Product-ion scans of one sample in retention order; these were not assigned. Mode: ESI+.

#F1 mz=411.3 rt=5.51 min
94.1  27 | 95.1  25 | 105.1  27 | 107.1  23 | 111.1  25 | 121.1  31 | 123.1  100 | 137.1  25 | 145.1  38 | 231.0  35 | 234.9  27 | 257.1  25 | 263.3  25 | 278.1  24 | 284.9  24 | 288.9  24 | 316.8  25 | 320.4  25 | 328.5  24 | 329.0  29 | 370.1  24 | 384.1  25

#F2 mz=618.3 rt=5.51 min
64.5  33 | 102.1  33 | 159.1  39 | 180.1  41 | 190.0  33 | 196.0  29 | 215.1  100 | 216.1  27 | 243.1  29 | 301.1  31 | 307.1  31 | 322.1  30 | 332.1  37 | 334.1  31 | 347.1  31 | 366.2  29 | 463.1  38 | 488.2  58 | 489.2  31 | 522.8  31 | 556.1  29 | 590.7  29

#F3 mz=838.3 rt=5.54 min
103.1  22 | 116.1  22 | 197.6  26 | 198.1  24 | 205.5  25 | 215.1  100 | 243.1  30 | 253.1  21 | 332.6  31 | 361.0  22 | 455.2  24 | 456.2  31 | 494.7  23 | 499.3  23 | 511.2  22 | 541.8  28 | 542.2  25 | 590.3  21 | 598.3  26 | 633.8  23 | 799.2  23 | 808.0  23

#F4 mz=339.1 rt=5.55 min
77.8  28 | 82.4  25 | 149.9  29 | 159.0  28 | 181.4  25 | 201.1  24 | 219.9  29 | 225.1  29 | 247.1  42 | 251.1  48 | 254.0  29 | 255.1  45 | 275.1  35 | 278.1  49 | 279.1  36 | 280.1  31 | 294.1  26 | 297.1  100 | 312.9  26 | 318.0  26 | 320.8  30 | 321.1  63

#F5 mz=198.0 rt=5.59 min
82.8  33 | 86.8  45 | 104.3  31 | 107.0  36 | 107.1  48 | 120.1  31 | 122.9  36 | 124.0  36 | 134.9  33 | 138.9  39 | 139.0  100 | 139.9  36 | 142.0  33 | 150.9  45 | 151.0  31 | 151.3  45 | 157.0  98 | 159.0  45 | 170.1  45 | 175.0  61 | 177.0  36 | 191.9  39

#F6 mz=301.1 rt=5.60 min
115.1  12 | 129.1  13 | 141.1  38 | 152.1  19 | 157.1  14 | 169.1  13 | 175.1  16 | 185.1  11 | 194.1  10 | 195.1  23 | 197.1  19 | 198.1  17 | 200.0  16 | 201.1  15 | 215.1  16 | 225.1  63 | 226.1  13 | 240.2  12 | 241.1  44 | 243.1  100 | 244.1  20 | 266.9  12

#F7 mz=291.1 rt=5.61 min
47.2  21 | 93.8  22 | 135.1  18 | 165.1  29 | 166.6  19 | 167.1  18 | 169.1  18 | 173.8  18 | 178.1  22 | 178.1  19 | 189.1  100 | 190.1  46 | 191.1  51 | 207.1  22 | 214.9  18 | 218.1  44 | 219.1  18 | 219.1  19 | 251.9  18 | 257.9  18 | 258.0  18 | 262.0  18

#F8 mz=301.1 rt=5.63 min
115.0  35 | 117.4  23 | 141.1  51 | 160.7  25 | 165.1  36 | 169.1  28 | 175.1  34 | 177.1  24 | 181.1  35 | 195.1  43 | 196.1  25 | 197.1  39 | 215.1  27 | 215.1  24 | 217.1  23 | 225.1  65 | 226.1  35 | 241.1  57 | 242.1  52 | 243.1  100 | 244.1  28 | 270.4  24

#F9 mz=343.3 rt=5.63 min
58.9  13 | 64.5  12 | 76.7  10 | 95.1  12 | 105.9  20 | 109.1  15 | 121.1  14 | 122.9  14 | 166.9  13 | 171.0  12 | 180.9  13 | 183.2  15 | 224.0  11 | 234.1  14 | 240.2  100 | 241.2  37 | 242.2  11 | 243.2  12 | 255.0  11 | 287.0  17 | 294.9  9 | 314.1  15

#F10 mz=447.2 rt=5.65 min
66.9  31 | 107.1  30 | 145.1  27 | 147.1  43 | 149.1  26 | 161.1  34 | 165.1  26 | 171.1  26 | 185.1  28 | 189.1  27 | 209.1  25 | 237.1  38 | 295.6  26 | 300.9  27 | 315.1  26 | 336.3  27 | 340.5  27 | 387.2  29 | 419.5  26 | 429.2  41 | 447.2  100 | 447.3  36

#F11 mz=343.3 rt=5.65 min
98.7  21 | 101.6  22 | 119.3  25 | 123.1  18 | 152.8  22 | 183.2  46 | 195.1  23 | 207.7  24 | 213.5  22 | 214.9  20 | 217.5  22 | 230.9  23 | 235.3  22 | 239.9  20 | 240.2  100 | 241.2  28 | 242.2  21 | 244.0  18 | 247.2  18 | 273.4  21 | 290.0  23 | 309.0  20

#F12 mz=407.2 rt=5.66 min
106.1  47 | 107.1  59 | 107.1  50 | 109.1  71 | 119.1  63 | 131.1  66 | 133.1  81 | 137.1  52 | 143.1  59 | 145.1  66 | 146.1  50 | 149.1  55 | 157.1  66 | 160.1  59 | 161.1  55 | 163.1  60 | 183.1  100 | 191.1  47 | 211.1  53 | 214.1  56 | 237.1  55 | 293.1  46

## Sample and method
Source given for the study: Actinomyces
Acquired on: maXis
Study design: Fractions of extracts from 39 marine-derived actinomycete bacterial strains were analysed by LC-MS for natural product discovery. Solvent blanks are interspersed between samples. No experimental comparison is designed.
Title: ICBG Stuffs Upload
